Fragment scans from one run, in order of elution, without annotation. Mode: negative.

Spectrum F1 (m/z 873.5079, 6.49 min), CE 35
major (over 10%) at m/z 102.956, 105.926, 118.849, 152.978, 157.836, 159.923, 165.989, 279.315, 498.885, 687.542.

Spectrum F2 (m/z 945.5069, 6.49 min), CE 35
major (over 10%) at m/z 146.960, 174.955, 242.942.
minor (up to 10%) at m/z 130.893, 354.798, 387.245, 400.483, 540.065, 920.321, 937.067.

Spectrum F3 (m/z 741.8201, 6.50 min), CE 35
major (over 10%) at m/z 166.003, 216.813, 216.846, 236.251, 249.850, 252.010, 256.009, 284.875, 530.667, 689.549.

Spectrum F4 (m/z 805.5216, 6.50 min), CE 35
major (over 10%) at m/z 102.956, 627.518, 687.542, 759.615.
minor (up to 10%) at m/z 114.887, 132.008, 142.892, 260.232, 350.409, 559.495.

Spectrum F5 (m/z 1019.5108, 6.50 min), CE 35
major (over 10%) at m/z 112.985, 138.819, 150.078, 203.816, 213.095, 248.959, 316.944, 391.299, 431.910, 697.176.

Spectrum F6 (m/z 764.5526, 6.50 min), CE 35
major (over 10%) at m/z 627.519, 628.520, 687.542, 702.542, 718.570, 764.552.
minor (up to 10%) at m/z 168.042, 243.932, 508.348, 564.324.

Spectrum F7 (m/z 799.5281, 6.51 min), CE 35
major (over 10%) at m/z 96.959, 96.969, 687.539, 799.530.
minor (up to 10%) at m/z 140.826, 153.926, 180.958, 387.021, 575.328, 629.205.

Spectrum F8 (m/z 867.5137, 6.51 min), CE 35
major (over 10%) at m/z 96.959, 96.969, 164.927, 164.946, 164.956, 353.196, 457.984, 644.549, 661.571, 762.425.

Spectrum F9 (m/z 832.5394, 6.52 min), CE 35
major (over 10%) at m/z 128.158, 129.975, 135.038, 135.986, 263.242, 444.095, 481.662, 510.464, 688.546, 786.444.

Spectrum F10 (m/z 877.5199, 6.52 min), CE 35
major (over 10%) at m/z 146.960, 174.955, 699.558, 741.606, 831.654.
minor (up to 10%) at m/z 215.014, 406.033, 427.454, 523.469, 615.299.

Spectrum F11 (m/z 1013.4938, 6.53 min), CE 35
major (over 10%) at m/z 146.960, 174.955, 228.845, 242.942, 292.104, 310.929, 330.287.

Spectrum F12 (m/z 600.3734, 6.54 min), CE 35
major (over 10%) at m/z 353.432, 464.273, 520.257, 554.369.

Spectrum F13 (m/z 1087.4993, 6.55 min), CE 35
major (over 10%) at m/z 112.985, 137.973, 180.972, 236.201, 241.300, 248.959, 255.895, 316.947, 543.599, 991.659.

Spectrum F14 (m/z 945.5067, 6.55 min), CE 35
major (over 10%) at m/z 146.960, 174.955, 217.947, 242.942, 402.068, 827.174.
minor (up to 10%) at m/z 249.312, 268.248, 350.084, 523.992.

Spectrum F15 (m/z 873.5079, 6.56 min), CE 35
major (over 10%) at m/z 102.956, 105.004, 136.109, 209.063, 249.025, 502.377, 607.388, 687.544, 695.655, 820.287.

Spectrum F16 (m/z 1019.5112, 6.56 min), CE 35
major (over 10%) at m/z 112.985, 147.966, 150.171, 231.884, 248.959, 288.963, 289.044, 487.704, 559.838, 743.589.

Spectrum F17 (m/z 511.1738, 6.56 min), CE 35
major (over 10%) at m/z 102.956, 213.132, 228.014, 238.931, 257.914, 306.857, 315.060, 330.667, 333.072, 465.169.

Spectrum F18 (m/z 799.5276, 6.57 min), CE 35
major (over 10%) at m/z 96.959, 96.969, 112.985, 133.131, 141.180, 172.966, 197.078, 225.270, 719.465, 799.530.

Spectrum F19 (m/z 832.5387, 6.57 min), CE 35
major (over 10%) at m/z 113.057, 127.021, 165.912, 171.048, 178.858, 262.760, 303.951, 379.864, 386.327, 786.443.

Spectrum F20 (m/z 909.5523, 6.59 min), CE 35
major (over 10%) at m/z 112.985, 143.085, 166.854, 263.730, 274.697, 283.855, 302.967, 312.854, 685.125, 836.748.

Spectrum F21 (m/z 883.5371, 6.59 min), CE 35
major (over 10%) at m/z 104.884, 112.985, 125.937, 180.972, 236.212, 241.996, 245.756, 282.871, 553.477, 687.541.

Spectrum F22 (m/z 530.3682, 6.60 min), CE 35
major (over 10%) at m/z 84.009, 123.958, 171.876, 174.955, 228.195, 278.760.

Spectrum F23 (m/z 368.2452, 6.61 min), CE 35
major (over 10%) at m/z 61.040, 141.814, 183.050, 196.929, 199.045, 224.076, 261.937, 296.097, 324.092.

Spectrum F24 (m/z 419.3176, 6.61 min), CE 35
major (over 10%) at m/z 69.088, 70.913, 89.024, 117.862, 119.096, 148.956, 231.822, 245.129, 316.071, 357.282.

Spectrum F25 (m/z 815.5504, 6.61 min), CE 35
major (over 10%) at m/z 112.985, 207.931, 225.125, 300.314, 399.050, 423.918, 467.569, 557.546, 687.542, 727.346.

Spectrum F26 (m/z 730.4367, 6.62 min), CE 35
major (over 10%) at m/z 100.933, 251.814, 356.105, 462.283, 463.287, 464.285, 554.334, 596.382, 615.801, 686.433.

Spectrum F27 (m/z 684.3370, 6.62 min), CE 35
major (over 10%) at m/z 107.122, 112.985, 134.036, 434.510, 505.321, 506.320, 568.019, 638.416, 651.459.

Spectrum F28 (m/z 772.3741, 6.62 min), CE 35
major (over 10%) at m/z 100.933, 115.920, 158.974, 462.284, 515.060, 594.381, 671.586, 726.478.
minor (up to 10%) at m/z 169.052, 375.236.

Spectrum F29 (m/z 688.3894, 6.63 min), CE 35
major (over 10%) at m/z 84.102, 91.963, 188.212, 216.274, 283.337, 297.704, 345.823, 552.334, 553.336, 643.384.

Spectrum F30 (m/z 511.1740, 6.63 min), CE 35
major (over 10%) at m/z 102.956, 112.985, 167.030, 188.872, 238.930, 306.917, 315.061, 333.072, 368.224, 465.168.

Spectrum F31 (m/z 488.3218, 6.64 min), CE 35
major (over 10%) at m/z 70.959, 84.009, 115.094, 179.895, 228.188, 305.053.

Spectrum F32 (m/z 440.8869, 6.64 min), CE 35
major (over 10%) at m/z 146.960, 174.955, 194.780, 217.020, 240.822, 304.913, 358.223.

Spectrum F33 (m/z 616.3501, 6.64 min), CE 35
major (over 10%) at m/z 144.090, 288.069, 361.947, 376.240, 463.286, 480.295, 481.298, 571.347.
minor (up to 10%) at m/z 211.091, 440.130.

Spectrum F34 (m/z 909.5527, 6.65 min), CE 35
major (over 10%) at m/z 104.872, 112.985, 121.893, 122.068, 126.995, 158.041, 518.128, 584.397, 680.133.

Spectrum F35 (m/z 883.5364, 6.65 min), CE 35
major (over 10%) at m/z 128.035, 137.133, 182.789, 186.220, 189.183, 211.121, 263.934, 273.014, 306.137, 710.729.

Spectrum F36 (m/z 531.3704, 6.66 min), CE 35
major (over 10%) at m/z 84.009, 114.875, 147.139, 169.941, 203.007, 207.869, 317.767, 337.127, 400.209, 438.034.

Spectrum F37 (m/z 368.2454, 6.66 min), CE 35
major (over 10%) at m/z 183.049, 224.076, 251.998, 252.019, 268.065, 324.091.

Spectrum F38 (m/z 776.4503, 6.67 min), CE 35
major (over 10%) at m/z 142.992, 178.037, 242.235, 248.201, 256.980, 290.086, 311.798, 548.422, 716.572, 776.448.

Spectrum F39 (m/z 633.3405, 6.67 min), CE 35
major (over 10%) at m/z 77.901, 88.925, 104.857, 108.922, 246.737, 298.243, 341.981, 439.434, 530.175.

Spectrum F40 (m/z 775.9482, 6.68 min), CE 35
major (over 10%) at m/z 168.042, 714.563, 715.564, 775.949.
minor (up to 10%) at m/z 150.990, 252.137, 313.763, 366.287, 680.985, 738.899.

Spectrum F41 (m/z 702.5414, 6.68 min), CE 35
major (over 10%) at m/z 702.547.
minor (up to 10%) at m/z 104.864, 125.043, 281.025, 351.329, 367.177, 421.273, 481.439.

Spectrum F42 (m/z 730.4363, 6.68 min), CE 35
major (over 10%) at m/z 158.974, 462.284, 464.284, 499.839, 553.338, 554.335, 596.384, 654.547, 686.432, 721.501.

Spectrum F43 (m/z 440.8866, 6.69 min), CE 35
major (over 10%) at m/z 105.124, 119.085, 146.960, 174.955, 247.192, 304.913.

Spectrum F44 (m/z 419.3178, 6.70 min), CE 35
major (over 10%) at m/z 89.024, 284.767, 357.281, 375.274.

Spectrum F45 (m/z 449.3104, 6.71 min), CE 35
major (over 10%) at m/z 73.060, 87.961, 159.902, 167.879, 174.223, 178.948, 218.268.

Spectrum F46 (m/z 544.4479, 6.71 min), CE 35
major (over 10%) at m/z 375.238, 480.295, 498.306.
minor (up to 10%) at m/z 105.001, 184.042, 203.012, 203.022, 470.794, 472.448.

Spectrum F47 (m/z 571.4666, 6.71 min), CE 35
major (over 10%) at m/z 89.069, 108.144, 154.061, 169.012, 270.992, 391.232, 393.232, 525.331, 540.505.

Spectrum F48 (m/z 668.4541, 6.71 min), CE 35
major (over 10%) at m/z 100.933, 115.920, 158.975, 169.046, 202.975, 226.056, 321.330, 355.846, 377.750, 589.240.

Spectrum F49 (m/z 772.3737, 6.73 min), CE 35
major (over 10%) at m/z 100.933, 115.920, 158.975, 462.285, 594.381, 726.478.
minor (up to 10%) at m/z 221.006, 254.251, 304.005, 426.379.

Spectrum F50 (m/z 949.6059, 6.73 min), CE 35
major (over 10%) at m/z 124.862, 126.104, 226.135, 241.216, 251.882, 281.247, 397.134, 540.968, 555.262, 594.898.

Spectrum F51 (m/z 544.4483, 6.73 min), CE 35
major (over 10%) at m/z 153.913, 173.134, 173.821, 289.805, 323.264, 359.021, 482.298, 500.310.

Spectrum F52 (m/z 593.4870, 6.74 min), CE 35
major (over 10%) at m/z 75.991, 84.008, 89.969, 104.980, 165.009, 206.936, 347.208, 556.367.

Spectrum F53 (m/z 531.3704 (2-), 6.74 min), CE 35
major (over 10%) at m/z 147.295, 147.304, 147.313, 147.323, 147.331, 173.408, 174.955, 224.582, 417.917, 562.440.

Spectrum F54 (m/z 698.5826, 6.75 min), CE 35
major (over 10%) at m/z 125.858, 150.826, 230.193, 233.752, 495.153, 698.585.

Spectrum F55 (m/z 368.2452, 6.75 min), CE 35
major (over 10%) at m/z 79.050, 109.069, 111.988, 162.909, 224.076, 229.757, 260.251, 296.096, 304.006, 324.092.

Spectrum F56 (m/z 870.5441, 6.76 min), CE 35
major (over 10%) at m/z 112.985, 192.157, 208.204, 339.411, 390.381, 405.705, 426.099, 550.879, 730.645, 777.766.

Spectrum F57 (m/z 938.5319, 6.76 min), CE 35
major (over 10%) at m/z 101.990, 103.941, 104.873, 104.877, 109.018, 112.030, 153.077, 254.050, 370.773, 564.374.

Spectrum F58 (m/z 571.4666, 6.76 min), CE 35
major (over 10%) at m/z 104.913, 164.926, 201.019, 328.148, 355.369, 379.130, 462.968, 518.569.

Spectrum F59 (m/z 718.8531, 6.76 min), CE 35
major (over 10%) at m/z 174.956, 242.943, 282.138, 293.165, 296.056, 322.657, 378.918, 656.330, 672.363, 676.097.

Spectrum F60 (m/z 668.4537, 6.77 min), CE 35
major (over 10%) at m/z 100.933, 115.920, 158.975.
minor (up to 10%) at m/z 99.925, 116.928, 117.097, 142.061, 227.262, 443.335.

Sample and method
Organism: Homo sapiens
Mass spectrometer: Obitrap ID-X Tribrid
Run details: method: HILIC, negative ESI, metabolomics; material: tibial bone; clinical group: deceased body donor; decomposition stage: Fresh; time: 2-10 days (fresh, pre-placement)
Project: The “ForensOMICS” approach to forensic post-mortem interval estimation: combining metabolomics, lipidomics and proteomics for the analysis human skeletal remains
